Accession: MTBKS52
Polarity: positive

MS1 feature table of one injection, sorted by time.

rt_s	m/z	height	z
970	541.556	1.8e1	-
970	617.430	5.1e1	1
970	582.584	4.1e1	-
970	562.530	3.7e1	-
970	634.619	3.5e1	-
970	140.960	2.0e1	-
970	102.130	1.8e1	-
970	163.994	1.6e1	-
970	407.330	1.4e1	-
970	245.882	1.3e1	-
971	139.991	6.8e1	-
971	550.529	4.9e1	-
971	413.276	3.5e1	-
971	574.526	2.9e1	-
971	590.567	4.5e1	-
971	618.594	4.4e1	1
971	554.563	3.6e1	-
971	662.652	2.4e1	-
971	609.621	2.1e1	-
972	600.412	6.7e1	-
972	552.541	4.7e1	-
972	313.243	3.2e1	-
972	616.572	3.1e1	-
972	534.509	3.0e1	-
972	588.558	2.7e1	-
972	243.889	2.5e1	-
972	595.609	2.2e1	-
972	105.957	1.4e1	-
972	410.349	1.2e1	-
973	596.604	5.1e1	-
973	564.556	4.2e1	-
973	648.632	3.5e1	-
973	646.620	2.8e1	-
973	644.605	2.8e1	-
973	709.465	2.1e1	-
973	599.408	6.6e1	-
973	228.194	2.7e1	-
973	533.359	1.6e1	-
974	290.213	7.4e1	-
974	578.566	5.3e1	-
974	406.329	4.8e1	-
974	301.284	4.7e1	-
974	608.615	4.5e1	-
974	583.594	2.4e1	-
974	484.480	2.0e1	-
974	927.237	1.9e1	-
974	435.275	1.7e1	-
974	603.566	1.7e1	-
974	665.425	1.4e1	-
974	677.685	1.3e1	-
975	568.569	4.2e1	-
975	560.512	2.8e1	-
975	523.499	1.6e1	-
975	707.482	1.4e1	-
975	553.549	3.0e1	-
975	674.643	2.7e1	-
976	633.612	2.4e1	-
976	506.468	2.0e1	-
976	629.555	1.2e1	-
976	578.561	5.3e1	-
976	604.573	4.9e1	-
976	618.424	1.2e1	-
977	534.502	2.6e1	-
977	549.529	2.2e1	-
977	606.589	5.3e1	1
977	564.545	5.1e1	1
977	638.650	2.6e1	-
977	537.516	2.2e1	-
977	384.341	1.8e1	-
977	575.527	1.7e1	-
977	339.342	1.6e1	-
977	688.659	1.5e1	-
978	642.206	6.8e1	-
978	643.222	4.9e1	-
978	548.510	3.1e1	-
978	532.474	1.8e1	-
978	512.398	1.4e1	-
978	628.186	7.6e1	-
978	644.206	3.0e1	-
978	636.149	2.9e1	-
978	103.958	2.4e1	-
978	664.659	2.1e1	-
978	243.885	2.0e1	-
979	662.660	2.5e1	-
979	588.542	2.8e1	-
979	496.490	2.7e1	-
979	650.664	2.6e1	-
979	672.614	2.1e1	-
979	284.291	1.3e1	-
980	112.091	2.5e1	-
980	492.447	1.7e1	-
980	527.542	1.4e1	-
980	182.974	6.7e1	-
980	508.478	2.2e1	-
980	635.627	2.2e1	-
980	138.988	1.4e1	-
980	528.556	1.2e1	-
981	590.557	4.1e1	-
981	548.520	3.2e1	-
981	610.627	2.7e1	-
981	525.523	1.9e1	-
981	485.382	1.9e1	-
981	146.983	3.8e1	-
981	596.620	3.1e1	-
981	522.504	2.9e1	-
981	186.977	2.5e1	-
981	534.495	2.4e1	-
981	102.089	1.7e1	-
981	678.692	1.4e1	-
982	357.266	4.0e1	-
982	602.562	3.2e1	-
982	496.481	2.8e1	-
982	453.789	2.7e1	-
982	241.888	2.3e1	-
982	494.813	1.8e1	-
982	217.110	2.6e1	-
982	484.381	1.5e1	-
983	536.513	3.3e1	-
983	526.524	2.8e1	1
983	642.603	2.3e1	-
983	380.339	1.9e1	-
983	584.604	1.6e1	-
983	635.421	1.2e1	-
984	581.580	2.6e1	-
984	617.582	2.0e1	-
984	606.597	4.8e1	-
984	550.535	4.6e1	-
984	607.610	2.9e1	-
984	539.538	2.2e1	-
984	680.689	2.0e1	-
984	113.018	1.8e1	-
985	604.581	4.4e1	-
985	590.558	3.7e1	-
985	676.671	1.9e1	-
985	170.095	1.6e1	-
985	570.583	1.3e1	-
985	406.335	4.9e1	-
985	102.131	2.1e1	-
985	666.687	1.4e1	-
986	338.348	6.5e1	-
986	538.524	4.1e1	-
986	630.585	2.9e1	-
986	560.514	2.2e1	-
986	621.609	2.1e1	-
986	568.577	4.4e1	-
986	622.615	3.3e1	-
986	635.643	2.0e1	-
986	700.650	1.3e1	-
987	837.578	2.6e1	-
987	512.512	2.5e1	-
987	651.639	1.5e1	-
987	707.503	1.5e1	-
987	688.673	1.8e1	-
987	690.681	1.5e1	-
988	182.191	4.9e1	-
988	357.260	3.5e1	-
988	313.235	3.1e1	-
988	670.624	1.5e1	-
988	102.092	1.4e1	-
988	146.981	4.4e1	-
988	579.558	2.6e1	-
988	605.580	2.3e1	-
988	534.489	2.2e1	-
988	678.690	1.6e1	-
989	538.533	4.5e1	-
989	608.610	3.9e1	-
989	339.344	1.9e1	-
989	136.021	1.7e1	-
989	679.438	1.6e1	-
989	497.482	1.3e1	-
989	391.286	1.9e1	-
989	129.986	1.5e1	-
990	634.628	3.8e1	-
990	550.528	3.6e1	-
990	604.564	3.6e1	-
990	512.520	3.0e1	-
990	665.458	1.6e1	-
990	597.603	1.2e1	-
990	580.578	4.8e1	-
990	602.547	3.7e1	-
990	103.957	2.8e1	-
990	663.471	2.4e1	-
990	526.529	2.1e1	-
990	384.338	1.9e1	-
990	243.879	1.3e1	-
991	182.196	4.4e1	-
991	182.977	4.4e1	-
991	313.240	2.9e1	-
991	563.518	1.9e1	-
991	617.576	1.5e1	-
991	525.521	1.4e1	-
991	594.596	4.6e1	-
991	139.992	3.7e1	-
991	401.293	3.3e1	-
991	576.538	3.2e1	-
991	749.533	3.1e1	-
991	397.327	2.9e1	-
991	445.312	2.7e1	-
991	814.524	2.4e1	-
992	618.600	3.5e1	-
992	607.290	2.7e1	-
992	588.539	2.5e1	-
992	371.271	2.1e1	-
992	676.663	2.1e1	-
992	489.338	1.8e1	-
992	170.100	1.6e1	-
992	552.546	4.9e1	-
992	564.549	4.2e1	-
992	927.242	1.9e1	-
992	102.078	1.5e1	-
992	686.672	1.4e1	-
992	690.702	1.4e1	-
992	494.462	1.3e1	-
993	510.498	2.4e1	-
993	586.520	2.2e1	-
993	547.503	1.8e1	-
993	639.652	1.2e1	-
993	590.569	3.8e1	-
993	603.550	1.4e1	-
993	573.488	1.3e1	-
994	616.580	3.0e1	-
994	693.467	2.7e1	-
994	506.470	1.5e1	-
994	523.491	1.4e1	-
994	186.982	1.2e1	-
994	606.592	4.2e1	-
994	634.616	3.3e1	-
994	385.287	2.8e1	-
994	610.622	2.3e1	-
994	688.675	1.5e1	-
995	656.540	2.6e1	-
995	577.545	2.1e1	-
995	763.504	1.8e1	-
995	609.599	2.2e1	-
995	577.379	1.9e1	-
996	620.610	4.3e1	-
996	564.543	3.9e1	-
996	487.354	3.0e1	-
996	540.549	2.6e1	1
996	662.651	2.5e1	-
996	616.455	1.4e1	-
996	595.598	2.9e1	-
997	592.581	5.7e1	1
997	576.546	3.6e1	-
997	139.987	2.8e1	-
997	217.106	2.3e1	-
997	273.172	2.0e1	-
997	111.518	1.5e1	-
998	338.349	5.3e1	-
998	146.982	3.9e1	-
998	604.575	3.7e1	1
998	102.127	3.1e1	-
998	609.616	2.0e1	-
998	632.605	3.3e1	-
998	512.512	2.5e1	-
998	548.517	2.4e1	-
998	110.020	1.9e1	-
998	647.637	1.7e1	-
999	406.323	5.0e1	-
999	654.561	1.3e1	-
999	445.319	3.3e1	-
999	590.566	3.2e1	-
999	399.310	2.9e1	-
999	616.590	2.3e1	-
999	621.605	2.0e1	-
999	677.688	1.6e1	-
999	611.610	1.2e1	-
1000	566.560	4.4e1	-
1000	606.598	4.4e1	-
1000	522.503	3.0e1	-
1000	565.547	1.9e1	-
1000	619.593	1.7e1	-
1000	633.620	1.4e1	-
1000	443.334	3.4e1	-
1000	596.604	3.2e1	-
1000	526.524	2.7e1	-
1000	184.986	1.9e1	-
1001	399.321	3.2e1	-
1001	485.378	2.9e1	-
1001	628.569	2.6e1	-
1001	688.681	1.6e1	-
1001	396.341	1.2e1	-
1001	401.288	3.3e1	-
1001	531.389	1.8e1	-
1001	561.523	1.4e1	-
1001	556.577	1.3e1	-
1001	105.958	1.3e1	-
1002	618.595	4.8e1	-
1002	406.330	3.8e1	-
1002	331.208	1.7e1	-
1002	660.501	1.2e1	-
1002	560.524	2.3e1	-
1003	167.033	5.4e1	-
1003	580.577	4.4e1	-
1003	608.601	3.9e1	-
1003	634.626	3.2e1	-
1003	636.638	3.1e1	-
1003	670.622	1.5e1	-
1003	494.470	1.8e1	-
1003	440.357	1.4e1	-
1004	371.311	7.0e1	-
1004	562.531	2.7e1	-
1004	602.552	1.9e1	-
1004	313.242	3.5e1	-
1004	536.522	2.8e1	-
1004	610.625	2.1e1	-
1004	617.134	2.0e1	-
1005	445.316	2.9e1	-
1005	631.124	2.6e1	-
1005	605.421	1.6e1	-
1005	551.533	1.5e1	-
1005	927.250	1.4e1	-
1005	637.624	1.3e1	-
1005	638.214	6.9e1	-
1005	615.147	5.7e1	-
1005	141.957	3.9e1	-
1005	564.542	3.5e1	-
1005	582.604	3.2e1	-
1005	602.570	2.4e1	-
1005	607.596	2.3e1	-
1005	600.532	1.7e1	-
1005	558.483	1.5e1	-
1005	265.964	1.4e1	-
1005	929.210	1.2e1	-
1006	550.521	3.1e1	-
1006	646.632	2.8e1	-
1006	650.644	2.1e1	-
1006	539.523	1.3e1	-
1006	535.495	1.2e1	-
1006	341.262	2.7e1	-
1006	112.087	2.2e1	-
1006	528.421	1.3e1	-
1006	504.455	1.3e1	-
1007	582.595	3.3e1	-
1007	616.144	3.0e1	-
1007	429.311	2.6e1	-
1007	526.535	2.2e1	-
1007	660.636	2.0e1	-
1007	543.437	1.6e1	-
1007	592.575	4.5e1	-
1007	139.988	1.7e1	-
1008	576.534	3.5e1	-
1008	604.571	3.5e1	-
1008	533.381	1.9e1	-
1008	645.595	1.7e1	-
1008	664.671	1.6e1	-
1008	651.645	1.6e1	-
1008	136.025	1.2e1	-
1008	401.289	4.2e1	-
1008	487.371	2.4e1	-
1009	564.553	4.6e1	-
1009	392.292	3.9e1	-
1009	638.654	1.9e1	-
1009	707.476	1.9e1	-
1009	747.543	1.3e1	-
1009	647.633	1.2e1	-
1009	313.242	3.5e1	-
1009	590.562	3.5e1	-
1009	616.580	3.5e1	-
1009	217.102	2.8e1	-
1009	621.605	1.9e1	-
1009	518.466	1.3e1	-
1010	611.625	2.2e1	-
1010	129.988	2.1e1	-
1010	672.629	1.9e1	-
1010	693.469	1.8e1	-
1010	561.402	1.8e1	-
1010	523.498	1.7e1	-
1010	520.474	1.7e1	-
1010	684.630	1.5e1	-
1010	591.397	1.2e1	-
1010	632.625	2.5e1	-
1010	102.087	1.9e1	-
1010	586.528	1.8e1	-
1010	583.593	1.7e1	-
1010	719.537	1.5e1	-
1011	399.314	2.6e1	-
1011	359.229	1.5e1	-
1011	686.651	1.4e1	-
1011	703.544	1.2e1	-
1011	506.459	1.2e1	-
1011	620.620	3.6e1	-
1011	574.533	2.2e1	-
1011	250.176	1.6e1	-
1011	485.368	1.5e1	-
1011	555.565	1.4e1	-
1012	146.983	4.1e1	-
1012	594.598	4.1e1	-
1012	522.505	2.6e1	-
1012	540.537	2.6e1	-
1012	521.486	1.9e1	-
1012	546.498	1.8e1	-
1012	508.493	1.6e1	-
1012	564.543	4.8e1	-
1012	566.562	4.4e1	-
1012	588.552	3.2e1	-
1012	648.637	3.0e1	-
1012	614.555	2.5e1	-
1012	407.329	2.4e1	-
1012	522.495	2.3e1	-
